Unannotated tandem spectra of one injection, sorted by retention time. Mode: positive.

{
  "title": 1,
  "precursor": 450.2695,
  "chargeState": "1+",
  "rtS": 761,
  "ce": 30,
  "data": [[88.1117, 100], [430.4389, 53], [146.9657, 50], [217.2385, 50], [55.9047, 49], [108.0106, 49], [109.0778, 44]]
}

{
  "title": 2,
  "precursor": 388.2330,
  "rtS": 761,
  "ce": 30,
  "data": [[88.1119, 100], [138.8716, 36], [176.8134, 34], [204.9790, 33]]
}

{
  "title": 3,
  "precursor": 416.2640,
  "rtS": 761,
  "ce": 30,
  "data": [[88.1121, 100], [310.7406, 54], [65.0035, 50], [192.8960, 49], [56.0083, 46]]
}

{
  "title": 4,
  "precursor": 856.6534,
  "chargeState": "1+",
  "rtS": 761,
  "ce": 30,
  "data": [[184.0730, 100], [798.6125, 7], [427.4684, 4], [499.0521, 3], [262.1104, 3]]
}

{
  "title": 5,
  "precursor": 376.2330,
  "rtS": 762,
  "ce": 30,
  "data": [[88.1122, 100], [99.0436, 69], [97.0643, 65], [79.0040, 55], [157.1197, 55]]
}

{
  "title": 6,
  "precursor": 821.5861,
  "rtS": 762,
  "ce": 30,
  "data": [[184.0732, 100], [86.0962, 4]]
}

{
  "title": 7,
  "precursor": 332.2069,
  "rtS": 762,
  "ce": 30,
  "data": [[169.0856, 100], [88.1120, 73], [75.7606, 61], [89.2445, 60], [98.7756, 60], [99.4996, 59]]
}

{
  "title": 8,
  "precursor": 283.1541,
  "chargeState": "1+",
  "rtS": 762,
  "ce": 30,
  "data": [[233.3026, 100], [216.1111, 97], [189.4396, 96], [146.4673, 96], [57.0230, 94]]
}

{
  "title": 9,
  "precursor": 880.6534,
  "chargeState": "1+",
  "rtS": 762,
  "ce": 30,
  "data": [[184.0730, 100], [185.0772, 15], [673.1501, 5], [398.2280, 5], [389.8709, 5], [633.7565, 5], [186.0767, 5], [115.9017, 4], [202.7714, 4], [218.8971, 4]]
}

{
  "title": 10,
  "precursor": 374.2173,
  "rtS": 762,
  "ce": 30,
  "data": [[220.5583, 100], [54.1316, 93], [51.2018, 91], [70.7645, 88]]
}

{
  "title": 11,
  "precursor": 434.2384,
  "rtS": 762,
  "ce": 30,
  "data": [[88.1120, 100], [366.7495, 56], [71.5708, 56], [119.3385, 54], [126.2627, 53], [51.3963, 50]]
}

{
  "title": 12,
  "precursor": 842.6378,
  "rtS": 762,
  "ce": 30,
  "data": [[184.0738, 100], [545.9182, 35], [578.7291, 34], [205.9681, 32]]
}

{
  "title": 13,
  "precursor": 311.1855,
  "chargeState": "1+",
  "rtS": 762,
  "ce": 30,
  "data": [[70.0204, 100], [57.1332, 98], [144.6382, 91], [101.9312, 91], [245.0373, 86], [167.5746, 79]]
}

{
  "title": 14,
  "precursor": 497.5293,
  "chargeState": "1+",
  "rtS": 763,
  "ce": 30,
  "data": [[130.8911, 100], [133.0861, 99], [88.1126, 96], [143.6531, 96], [117.1745, 90], [54.8550, 90]]
}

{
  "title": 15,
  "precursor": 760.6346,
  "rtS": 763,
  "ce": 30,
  "data": [[184.0733, 100], [86.0963, 2]]
}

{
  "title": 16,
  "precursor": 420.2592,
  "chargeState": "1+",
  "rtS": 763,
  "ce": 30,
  "data": [[82.3523, 100], [172.5682, 91], [339.5318, 90], [225.2150, 87], [69.3664, 86], [63.7024, 83], [57.6449, 81]]
}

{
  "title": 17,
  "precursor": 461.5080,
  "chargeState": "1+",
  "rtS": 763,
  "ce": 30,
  "data": [[97.1011, 100], [111.1162, 60], [85.1009, 59], [118.0235, 55], [59.0603, 54], [330.8533, 52], [120.1360, 48], [375.9668, 48], [208.8021, 47], [176.7982, 47], [59.9372, 46], [384.3111, 44]]
}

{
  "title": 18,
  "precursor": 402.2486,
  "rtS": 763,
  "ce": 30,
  "data": [[109.2682, 100], [88.1122, 99], [199.1517, 81], [223.7102, 79], [179.0485, 72]]
}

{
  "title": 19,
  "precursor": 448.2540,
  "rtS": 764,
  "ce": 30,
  "data": [[88.1119, 100], [75.2264, 39], [81.7266, 39], [59.4052, 37], [179.0718, 36], [119.7088, 36], [139.8785, 33], [57.3366, 32]]
}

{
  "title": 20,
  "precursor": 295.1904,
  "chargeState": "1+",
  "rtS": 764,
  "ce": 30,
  "data": [[199.1618, 100], [151.9541, 94], [234.0908, 88], [195.0229, 85], [91.8915, 81], [163.1210, 81], [289.9932, 80], [224.2859, 79], [57.0037, 78], [60.9664, 77], [54.9430, 77], [177.8037, 76], [77.0609, 76], [191.1185, 76]]
}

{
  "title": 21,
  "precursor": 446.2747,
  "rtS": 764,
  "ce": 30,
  "data": [[88.1120, 100], [161.8369, 74], [102.1281, 66], [129.3980, 62], [130.5630, 59], [102.2160, 58], [68.4443, 57], [53.3743, 54]]
}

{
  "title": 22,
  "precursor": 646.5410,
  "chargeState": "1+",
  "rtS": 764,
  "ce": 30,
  "data": [[259.5337, 100], [187.3163, 79], [133.7131, 78], [133.3251, 76], [570.7052, 76], [112.8746, 75], [146.9407, 70], [249.6498, 70]]
}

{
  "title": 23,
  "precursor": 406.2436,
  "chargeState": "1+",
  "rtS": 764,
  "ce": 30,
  "data": [[126.3769, 100], [170.1461, 97], [85.6016, 92], [50.4223, 86], [124.0747, 83], [89.6006, 81], [107.2227, 81]]
}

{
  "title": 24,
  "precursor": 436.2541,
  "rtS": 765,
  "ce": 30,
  "data": [[149.0229, 100], [167.0337, 36], [198.4526, 22], [51.6595, 22], [133.9146, 20], [80.6247, 20], [209.4664, 20], [150.2877, 20], [82.3357, 19], [251.4496, 18]]
}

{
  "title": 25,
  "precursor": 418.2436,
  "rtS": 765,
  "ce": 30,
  "data": [[124.8723, 100], [88.1124, 99], [78.0334, 94], [242.1472, 93]]
}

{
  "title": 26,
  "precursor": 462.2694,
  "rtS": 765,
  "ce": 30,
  "data": [[85.9139, 100], [70.8760, 99], [53.7800, 98], [53.2658, 95], [350.2409, 95], [50.0469, 88]]
}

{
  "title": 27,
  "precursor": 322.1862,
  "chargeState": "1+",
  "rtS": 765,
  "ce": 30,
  "data": [[210.2758, 100], [97.1003, 88], [66.2519, 88], [153.4327, 87], [137.9505, 72]]
}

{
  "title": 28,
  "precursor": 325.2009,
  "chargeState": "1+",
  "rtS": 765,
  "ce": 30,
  "data": [[123.0803, 100], [97.0648, 63], [81.0199, 61], [167.0374, 58]]
}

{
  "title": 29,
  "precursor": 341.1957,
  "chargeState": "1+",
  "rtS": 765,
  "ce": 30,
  "data": [[63.9415, 100], [133.8545, 91], [283.2876, 91], [109.8755, 89]]
}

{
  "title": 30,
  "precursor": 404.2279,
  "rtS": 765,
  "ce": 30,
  "data": [[88.1119, 100], [102.0043, 42], [86.5782, 40], [62.7924, 39], [163.6635, 39], [60.2389, 38]]
}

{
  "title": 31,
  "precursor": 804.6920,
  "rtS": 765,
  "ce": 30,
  "data": [[184.0735, 100], [93.0519, 38], [345.9646, 37], [148.8273, 36], [381.8294, 34], [364.0170, 33]]
}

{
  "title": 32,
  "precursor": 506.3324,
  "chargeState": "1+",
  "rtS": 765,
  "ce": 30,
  "data": [[88.1119, 100], [99.0443, 66], [316.2749, 65], [97.0227, 56], [102.1272, 54], [374.9633, 50]]
}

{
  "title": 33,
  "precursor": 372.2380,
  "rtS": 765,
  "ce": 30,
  "data": [[88.1118, 100], [141.0597, 41], [217.6314, 38], [66.2343, 38], [118.3219, 36], [161.0482, 35]]
}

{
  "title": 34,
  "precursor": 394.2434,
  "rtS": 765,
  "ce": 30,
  "data": [[225.9171, 100], [254.4917, 99], [219.6297, 93], [116.8645, 91], [79.0208, 91], [85.6628, 90], [54.3663, 85]]
}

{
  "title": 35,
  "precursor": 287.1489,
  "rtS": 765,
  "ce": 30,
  "data": [[160.2840, 100], [256.2070, 95], [61.5358, 90]]
}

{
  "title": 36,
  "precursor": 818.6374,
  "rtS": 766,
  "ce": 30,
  "data": [[184.0730, 100], [760.5847, 9], [590.5240, 8], [179.8657, 7], [225.0775, 6], [306.9501, 6], [499.2922, 5], [698.4628, 5], [195.1919, 5]]
}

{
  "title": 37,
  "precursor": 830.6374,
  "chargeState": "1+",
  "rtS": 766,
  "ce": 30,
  "data": [[184.0732, 100], [137.7726, 8], [772.5923, 7], [316.0563, 6], [369.6171, 5]]
}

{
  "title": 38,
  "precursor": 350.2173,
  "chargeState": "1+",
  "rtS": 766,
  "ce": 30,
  "data": [[344.2921, 100], [75.5948, 88], [78.7322, 82], [184.8844, 77]]
}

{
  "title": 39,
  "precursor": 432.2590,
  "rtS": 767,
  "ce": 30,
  "data": [[88.1121, 100], [62.6732, 33], [56.4171, 29], [76.2330, 28], [69.1003, 28], [69.8347, 27], [71.2089, 26], [175.5906, 25]]
}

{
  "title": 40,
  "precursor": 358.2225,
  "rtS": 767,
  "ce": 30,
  "data": [[88.1122, 100], [63.2094, 56], [53.0912, 54], [84.0019, 52]]
}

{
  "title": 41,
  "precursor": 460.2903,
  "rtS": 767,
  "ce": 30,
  "data": [[159.0652, 100], [383.3162, 57], [102.1274, 52], [162.9306, 50], [197.0387, 46], [362.3044, 46]]
}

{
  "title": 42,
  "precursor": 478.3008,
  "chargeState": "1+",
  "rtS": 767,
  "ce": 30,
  "data": [[88.1120, 100], [123.0802, 17], [76.9573, 16], [422.0864, 15]]
}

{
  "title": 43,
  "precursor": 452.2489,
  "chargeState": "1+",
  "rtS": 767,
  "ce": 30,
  "data": [[89.0599, 100], [313.6983, 91], [257.8403, 91], [78.0855, 89], [52.9972, 84], [136.8794, 81]]
}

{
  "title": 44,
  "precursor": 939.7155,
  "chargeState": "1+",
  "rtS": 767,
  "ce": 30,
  "data": [[184.0729, 100], [194.4908, 15], [201.6452, 13], [317.2536, 13], [526.8005, 12]]
}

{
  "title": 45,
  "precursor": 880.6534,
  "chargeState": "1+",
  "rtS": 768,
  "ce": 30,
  "data": [[184.0732, 100], [822.5989, 7], [180.3481, 2]]
}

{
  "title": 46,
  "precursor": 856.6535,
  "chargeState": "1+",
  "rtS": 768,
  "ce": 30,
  "data": [[184.0731, 100], [798.6011, 8]]
}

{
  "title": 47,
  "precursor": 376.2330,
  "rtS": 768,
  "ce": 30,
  "data": [[88.1123, 100], [97.0647, 96], [90.9873, 69], [145.1915, 68], [347.6801, 63], [240.7907, 62], [90.9950, 60]]
}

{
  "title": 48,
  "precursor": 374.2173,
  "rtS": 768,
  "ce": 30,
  "data": [[88.1123, 100], [301.3288, 68], [177.9913, 62], [213.2124, 54]]
}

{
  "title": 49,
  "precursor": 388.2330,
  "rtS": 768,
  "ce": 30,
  "data": [[88.1120, 100], [374.1719, 31], [94.0400, 26], [289.3282, 24]]
}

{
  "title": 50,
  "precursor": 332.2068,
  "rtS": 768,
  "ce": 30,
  "data": [[157.0838, 100], [70.8578, 80], [88.1118, 79], [73.2642, 76]]
}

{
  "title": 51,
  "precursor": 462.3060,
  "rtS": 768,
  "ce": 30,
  "data": [[88.1118, 100], [77.9752, 67], [97.0651, 56], [64.9717, 56]]
}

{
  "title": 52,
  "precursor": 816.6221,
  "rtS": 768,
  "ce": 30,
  "data": [[589.5186, 100], [170.0574, 17], [617.5546, 7], [590.5272, 7], [184.0728, 5], [95.0856, 4], [139.1820, 4], [662.5101, 4], [778.1669, 3], [102.0541, 3]]
}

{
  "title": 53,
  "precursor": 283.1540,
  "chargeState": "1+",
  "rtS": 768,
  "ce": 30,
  "data": [[118.8337, 100], [141.1271, 97], [66.0863, 92], [163.1099, 88]]
}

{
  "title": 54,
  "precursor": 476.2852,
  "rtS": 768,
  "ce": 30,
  "data": [[169.9428, 100], [414.4863, 79], [297.6993, 77], [378.2968, 73]]
}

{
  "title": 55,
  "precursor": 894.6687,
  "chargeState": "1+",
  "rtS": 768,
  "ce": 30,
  "data": [[184.0732, 100], [111.8129, 6]]
}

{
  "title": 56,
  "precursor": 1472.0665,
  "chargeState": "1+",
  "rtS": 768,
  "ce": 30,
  "data": [[627.5354, 100], [563.5052, 80], [589.5173, 39], [601.5173, 37], [694.3388, 20]]
}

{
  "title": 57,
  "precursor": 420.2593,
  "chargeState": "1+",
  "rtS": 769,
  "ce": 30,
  "data": [[342.4829, 100], [113.4937, 93], [95.3914, 91], [106.7915, 87], [176.1053, 85], [105.7104, 84], [116.3354, 82]]
}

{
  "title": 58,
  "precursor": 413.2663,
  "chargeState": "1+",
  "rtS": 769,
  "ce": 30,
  "data": [[413.2682, 100], [301.1403, 37], [113.1891, 28], [52.5997, 27], [96.0285, 26]]
}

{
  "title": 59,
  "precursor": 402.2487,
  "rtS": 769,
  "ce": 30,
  "data": [[88.1118, 100], [66.5911, 54], [343.0500, 48], [103.5639, 46], [82.5047, 44]]
}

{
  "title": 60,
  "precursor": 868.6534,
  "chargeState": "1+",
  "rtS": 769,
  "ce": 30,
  "data": [[184.0732, 100], [362.6350, 7], [556.1613, 6], [314.9930, 5], [108.6445, 5], [105.2697, 5], [104.5464, 5]]
}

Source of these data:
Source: Caenorhabditis elegans
Instrument: Thermo Orbitrap ID-X Tribrid
Medium: NGM plates with OP50, 51 mM NaCl
Method: positive mode lipidomics, C18
Material: whole worms (day 1 adults)
Time: day 1 adult
Genotype: wild type
Run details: sample source: C.Elegans tissue
Data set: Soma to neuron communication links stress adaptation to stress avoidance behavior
